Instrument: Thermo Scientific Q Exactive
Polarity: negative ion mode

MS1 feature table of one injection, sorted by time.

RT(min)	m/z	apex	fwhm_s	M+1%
6.50	189.013	2.6e5	14	-
6.50	225.796	2.2e5	14	-
6.50	226.801	1.2e5	63	-
6.50	124.007	1.1e5	6	-
6.50	227.794	4.5e4	19	-
6.50	144.028	4.4e4	21	-
6.50	246.005	4.2e4	5	-
6.50	208.020	3.6e4	21	-
6.50	171.848	3.3e4	37	-
6.51	123.858	1.4e5	10	-
6.51	125.854	1.1e5	10	-
6.51	231.060	7.4e4	13	-
6.51	152.986	7.2e4	7	-
6.51	178.815	5.9e4	11	-
6.51	83.001	5.4e4	21	-
6.52	224.803	2.5e5	63	-
6.52	201.113	6.4e4	15	-
6.52	176.817	4.2e4	46	-
6.52	310.935	3.3e4	25	-
6.53	137.905	6.1e4	11	-
6.53	181.014	5.4e4	10	-
6.54	105.039	1.4e5	12	-
6.54	179.035	3.3e4	8	-
6.55	214.833	2.9e5	21	-
6.55	154.942	3.3e4	17	-
6.56	245.845	1.6e5	10	-
6.56	236.879	1.4e5	10	-
6.56	249.840	5.7e4	8	-
6.56	250.031	5.0e4	11	-
6.56	183.898	4.2e4	8	-
6.56	188.018	3.5e4	26	-
6.56	179.918	3.3e4	22	-
6.56	205.867	3.2e4	9	-
6.56	288.120	3.1e4	8	-
6.57	215.837	2.5e5	33	-
6.57	247.843	1.6e5	10	-
6.57	238.877	1.3e5	9	-
6.57	168.028	7.5e4	10	-
6.57	202.072	6.6e4	6	-
6.57	227.937	4.9e4	5	-
6.58	140.964	3.4e5	5	-
6.58	102.056	1.8e5	12	-
6.58	148.024	8.6e4	6	-
6.58	132.966	7.0e4	7	-
6.58	166.996	3.7e4	5	-
6.59	217.836	1.2e5	33	-
6.59	96.045	7.1e4	6	-
6.59	184.025	7.1e4	5	-
6.59	105.019	4.9e4	24	-
6.59	144.030	3.3e4	25	-
6.60	140.035	1.3e5	6	-
6.60	128.939	5.1e4	10	-
6.60	104.070	4.2e4	16	-
6.60	104.002	3.5e4	10	-
6.61	125.945	9.0e4	16	-
6.61	133.064	8.9e4	17	-
6.62	212.835	3.4e5	20	-
6.62	123.947	1.1e5	6	-
6.62	217.108	5.5e4	40	-
6.63	169.849	9.8e4	36	-
6.63	216.830	9.2e4	20	-
6.64	167.851	7.1e4	33	-
6.64	187.108	3.5e4	11	-
6.64	229.108	3.1e4	40	-
6.64	100.031	3.1e4	10	-
6.65	187.097	2.1e5	12	9
6.65	173.082	9.5e4	45	-
6.65	410.061	5.0e4	12	-
6.66	432.043	3.9e4	11	-
6.67	123.858	1.2e5	14	-
6.67	125.855	9.1e4	14	-
6.67	272.089	7.2e4	13	-
6.69	117.010	8.1e4	5	-
6.69	143.035	5.2e4	97	-
6.70	95.952	5.6e4	19	-
6.71	123.947	1.0e5	5	-
6.71	350.040	9.4e4	11	-
6.71	297.243	4.4e4	136	-
6.71	306.250	3.5e4	5	-
6.72	118.014	1.3e5	7	-
6.72	348.087	1.1e5	5	-
6.72	321.087	9.9e4	14	-
6.72	304.061	5.3e4	14	-
6.72	254.034	3.5e4	5	-
6.72	305.161	3.1e4	151	-
6.73	71.013	3.0e5	8	-
6.73	205.072	1.3e5	44	-
6.73	86.025	5.5e4	20	-
6.73	243.083	5.3e4	11	-
6.74	88.988	7.2e4	28	-
6.74	189.077	6.0e4	55	-
6.74	196.073	3.3e4	115	-
6.74	312.172	3.1e4	122	-
6.75	187.108	4.6e4	5	-
6.77	219.087	7.9e4	29	-
6.77	398.120	6.8e4	14	-
6.77	83.049	5.5e4	27	-
6.77	121.072	3.1e4	46	-
6.77	241.217	3.1e4	119	-
6.79	175.092	8.0e4	13	-
6.80	187.061	8.8e4	68	-
6.80	237.084	7.0e4	15	-
6.84	256.091	1.2e5	18	-
6.84	148.991	4.3e4	5	-
6.84	278.073	4.2e4	16	-
6.85	104.021	1.5e5	101	-
6.85	187.109	7.2e4	8	-
6.86	186.104	1.6e5	398	-
6.87	186.088	3.8e4	14	-
6.88	105.017	3.0e5	115	-
6.89	101.061	9.7e4	137	-
6.89	182.921	3.2e4	3	-
6.89	138.971	3.1e4	11	-
6.91	355.056	4.5e4	8	-
6.91	394.135	3.3e4	17	-
6.92	273.053	1.5e5	7	-
6.92	207.081	9.9e4	7	-
6.92	217.072	4.7e4	19	-
6.92	182.921	3.1e4	4	-
6.93	187.109	7.2e4	2	-
6.94	141.071	3.7e5	5	-
6.94	119.026	5.6e4	8	-
6.95	88.040	6.4e4	25	-
6.95	122.976	4.0e4	15	-
6.96	187.109	4.1e4	4	-
6.98	152.002	1.3e5	9	-
6.99	119.976	9.7e4	20	-
6.99	160.061	6.3e4	15	-
7.01	215.052	1.3e5	19	-
7.06	320.092	2.7e5	11	13
7.06	347.103	2.4e5	12	12
7.06	296.051	9.2e4	18	-
7.07	141.071	3.6e5	5	-
7.07	144.066	1.5e5	7	-
7.07	170.046	7.4e4	6	-
7.11	161.045	3.2e5	48	-
7.11	404.104	6.7e4	13	-
7.12	342.112	3.3e4	18	-
7.13	166.014	2.1e5	38	10
7.14	483.133	4.7e4	23	-
7.15	341.109	2.4e5	22	-
7.15	122.025	1.1e5	43	-
7.17	83.049	5.3e4	18	-
7.18	123.858	6.0e4	10	-
7.19	239.077	3.6e5	20	-
7.19	99.009	1.7e5	9	-
7.20	121.033	5.5e4	5	-
7.21	141.071	3.7e5	4	-
7.21	193.035	2.3e5	13	9
7.21	212.093	1.2e5	8	-
7.21	199.055	3.2e4	10	-
7.22	117.060	1.0e5	7	-
7.22	123.946	6.9e4	22	-
7.22	125.945	5.3e4	22	-
7.22	148.033	4.4e4	16	-
7.22	240.081	3.2e4	20	-
7.24	140.963	3.5e5	5	-
7.25	129.019	2.6e5	57	-
7.25	784.149	3.3e4	10	-
7.26	83.001	4.6e4	15	-
7.27	141.071	3.4e5	3	5
7.27	206.058	3.5e4	15	-
7.28	148.052	5.7e4	8	-
7.28	413.123	4.2e4	13	-
7.29	83.049	5.0e4	28	-
7.30	141.070	3.5e5	4	5
7.32	140.963	3.5e5	4	-
7.34	148.052	8.3e4	3	-
7.35	179.038	1.6e5	7	-
7.35	123.947	7.5e4	7	-
7.38	140.963	3.5e5	10	5
7.38	162.960	3.5e4	28	-
7.41	123.858	7.3e4	8	-
7.41	125.855	5.6e4	8	-
7.41	125.946	5.2e4	7	-
7.41	133.064	5.2e4	8	-
7.42	182.009	7.6e4	10	-
7.44	94.030	8.4e4	14	-
7.44	288.120	5.7e4	11	-
7.45	123.858	8.4e4	13	-
7.45	125.854	6.3e4	13	-
7.46	145.989	4.1e4	7	-
7.47	168.028	2.2e5	11	-
7.47	250.031	1.0e5	14	-
7.48	149.056	4.6e4	10	-
7.48	332.034	3.4e4	11	-
7.49	123.946	8.2e4	10	-
7.49	228.049	6.5e4	13	-
7.49	125.945	6.3e4	22	-
7.49	290.023	3.1e4	17	-
7.50	141.070	3.4e5	7	-
7.50	99.028	7.3e4	12	-
7.50	231.023	4.7e4	9	-
7.51	103.059	4.2e4	10	-
7.51	121.072	3.1e4	57	-
7.53	132.965	1.8e5	5	-
7.54	100.031	6.7e4	11	-
7.55	141.071	3.0e5	3	-
7.56	173.057	4.2e4	11	-
7.57	123.858	6.0e4	7	-
7.57	125.855	4.5e4	7	-
7.57	125.946	4.5e4	4	-
7.57	288.109	3.1e4	8	-
7.58	133.063	2.6e5	8	-
7.59	272.089	2.2e5	12	-
7.59	116.007	1.0e5	12	-
7.59	306.250	8.8e4	5	-
7.59	117.010	6.0e4	7	-
7.59	123.947	5.0e4	4	-
7.59	613.160	4.7e4	9	-
7.60	140.964	3.3e5	5	-
7.60	321.087	1.6e5	17	-
7.61	122.033	2.0e5	181	-
7.61	288.066	5.0e4	10	-
7.61	413.170	4.8e4	19	-
7.61	430.390	3.3e4	109	-
7.61	448.007	3.2e4	14	-
7.62	74.024	1.5e5	5	-
7.62	236.988	1.5e5	9	-
7.62	304.061	1.4e5	10	-
7.62	118.014	1.0e5	11	-
7.62	410.061	9.9e4	20	-
7.62	432.043	6.6e4	28	-
7.62	635.142	6.5e4	9	-
7.62	679.106	5.7e4	10	-
7.62	279.035	5.5e4	9	-
7.62	657.124	5.2e4	9	-
7.62	426.026	4.0e4	12	-
7.62	353.149	3.9e4	19	-
7.62	305.056	3.6e4	11	-
7.63	350.040	1.8e5	26	13
7.63	307.074	8.3e4	10	-
7.63	404.044	6.8e4	14	-
7.63	372.022	5.8e4	24	-
7.63	305.045	5.2e4	7	-
7.63	111.947	3.9e4	22	-
7.63	235.991	3.7e4	11	-
7.63	254.078	3.4e4	10	-
7.64	72.993	1.2e5	15	-
7.64	307.075	6.6e4	10	-
7.64	344.032	3.8e4	17	-
7.64	224.068	3.8e4	16	-
7.65	71.013	2.1e5	16	-
7.65	289.129	4.9e4	104	-
7.65	105.960	4.1e4	66	-
7.65	159.010	3.1e4	14	-
7.66	100.004	8.0e4	41	-
7.67	79.957	1.3e5	33	-
7.67	95.952	8.7e4	21	-
7.68	74.024	1.4e5	4	-
7.69	98.956	8.0e4	17	-
7.70	83.050	3.4e4	11	-
7.72	140.963	3.2e5	4	4
7.73	125.950	3.0e4	29	-
7.74	410.563	5.2e4	8	-
7.74	178.963	3.2e4	19	-
7.75	74.024	1.3e5	2	-
7.75	200.945	4.7e4	22	-
7.78	132.030	3.1e5	26	-
7.78	132.966	1.3e5	6	-
7.78	123.947	5.5e4	9	-
7.78	217.108	4.1e4	5	-
7.78	125.946	4.1e4	6	-
7.83	141.071	3.3e5	17	5
7.83	123.946	7.4e4	9	-
7.83	243.010	4.8e4	425	-
7.83	181.135	4.7e4	108	-
7.83	267.066	4.2e4	7	-
7.84	301.217	3.3e4	125	-
7.85	223.798	1.3e5	41	-
7.88	225.796	8.1e4	37	-
7.88	133.064	5.6e4	11	-
7.88	217.108	3.7e4	8	-
7.90	140.963	3.3e5	4	-
7.91	159.869	4.4e4	39	-
7.92	160.061	1.5e5	15	-
7.93	141.071	3.3e5	9	-
7.94	132.966	4.8e4	14	-
7.95	140.963	3.3e5	3	-
7.95	157.872	1.1e5	42	-
7.97	221.800	1.5e5	40	-
7.98	140.963	3.2e5	2	-
8.01	394.135	4.3e4	7	-
8.02	123.947	6.6e4	18	-
8.02	125.945	5.0e4	18	-
8.04	140.963	2.8e5	8	-
8.04	125.855	5.2e4	15	-
8.04	162.960	4.5e4	38	-
8.04	628.056	3.2e4	10	-
8.04	101.981	3.2e4	46	-
8.04	352.945	3.1e4	37	-
8.05	140.964	3.1e5	5	-
8.05	606.074	2.1e5	12	19
8.05	302.533	8.8e4	12	30
8.05	219.562	6.0e4	9	-
8.05	310.935	4.0e4	36	-
8.05	228.932	3.4e4	38	-
8.06	123.858	6.9e4	16	-
8.10	155.874	3.1e5	45	-
8.11	204.970	1.4e5	41	-
8.11	226.801	7.3e4	49	-
8.12	141.071	3.2e5	9	-
8.12	176.984	3.9e4	143	-
8.15	382.550	3.5e5	9	25
8.15	270.942	6.0e4	41	-
8.15	83.001	5.6e4	15	-
8.15	345.015	3.4e4	38	-
8.16	247.843	3.8e4	46	-
8.17	136.863	1.5e5	46	-
8.17	387.026	3.1e4	42	-
8.18	136.862	5.1e4	44	-
8.19	141.071	3.4e5	4	5
8.19	173.956	2.3e5	49	-
8.19	140.964	2.2e5	4	-
8.19	286.974	6.9e4	39	-
8.19	123.946	6.9e4	9	-
8.19	83.049	5.7e4	12	-
8.19	125.945	5.5e4	20	-
8.20	179.038	1.7e5	51	-
8.20	224.803	1.6e5	50	-
8.20	156.998	5.9e4	5	-
8.20	328.984	5.4e4	36	-
8.21	236.879	4.2e4	49	-
8.21	245.845	3.6e4	44	-
8.22	242.176	8.7e4	119	19
8.22	217.108	4.1e4	18	-
8.22	175.036	3.6e4	5	-
8.22	84.022	3.2e4	120	-
8.23	140.963	3.7e5	4	-
8.23	83.001	5.9e4	16	-
8.23	120.987	3.0e4	30	-
8.24	180.923	1.0e5	36	-
8.26	247.119	3.1e4	166	-
8.27	413.123	9.1e4	5	-
8.27	206.058	7.7e4	5	-
8.27	261.134	3.2e4	92	-
8.28	134.865	3.0e5	49	-
8.28	403.556	8.8e4	5	39
8.29	140.963	3.7e5	3	-
8.29	217.108	4.9e4	4	-
8.30	304.115	6.0e4	10	-
8.31	134.866	1.9e5	49	-
8.31	271.998	8.0e4	63	-
8.31	335.065	6.0e4	8	-
8.32	277.129	8.1e4	117	-
8.33	141.071	3.6e5	11	5
8.33	121.072	3.1e4	29	-
8.35	103.957	1.7e5	55	-
8.36	140.963	3.5e5	3	-
8.36	106.041	1.3e5	91	-
8.37	123.947	5.2e4	7	-
8.37	217.108	4.9e4	5	-
8.38	200.945	2.1e5	7	-
8.38	179.038	1.6e5	12	-
8.38	613.140	7.1e4	4	-
8.38	182.922	4.1e4	22	-
8.38	235.974	3.5e4	55	-
8.38	138.860	3.1e4	44	-
8.39	98.956	2.9e5	6	-
8.39	178.963	1.3e5	7	-
8.39	105.955	8.5e4	52	-
8.39	97.959	5.5e4	7	-
8.39	98.964	4.7e4	6	-
8.39	238.891	3.7e4	5	-
8.39	191.092	3.4e4	49	-
8.39	141.036	3.4e4	15	-
8.40	118.942	7.0e4	7	-
8.40	260.873	4.2e4	5	-
8.40	194.928	3.6e4	5	-
8.41	282.948	8.4e4	10	-
8.41	216.909	6.9e4	5	-
8.42	189.040	6.5e4	11	-
8.42	276.931	3.1e4	12	-
8.43	141.071	3.4e5	2	-
8.43	192.988	5.4e4	10	-
8.43	238.877	3.6e4	52	-
8.43	202.029	3.5e4	56	-
8.43	275.114	3.3e4	166	-
8.44	571.068	1.2e5	8	-
8.44	565.047	1.0e5	9	-
8.44	568.058	4.3e4	8	-
8.46	141.071	2.8e5	5	-
8.46	125.946	3.6e4	13	-
8.46	120.020	3.2e4	81	-
8.47	140.963	3.3e5	2	-
8.47	189.052	4.2e4	9	-
8.48	270.003	1.8e5	64	-
8.50	140.963	3.2e5	2	-
8.50	151.026	7.9e4	51	-
8.51	92.025	6.1e4	81	-
8.52	141.070	3.3e5	3	-
8.52	135.021	5.1e4	7	-
8.53	175.025	6.9e4	10	-
8.55	140.964	2.8e5	5	-
8.55	123.858	4.1e4	11	-
8.55	125.855	3.1e4	10	-
8.56	428.059	5.1e4	11	-
8.56	283.028	3.2e4	50	-
8.57	140.963	3.2e5	4	-
8.59	383.052	1.5e5	9	-
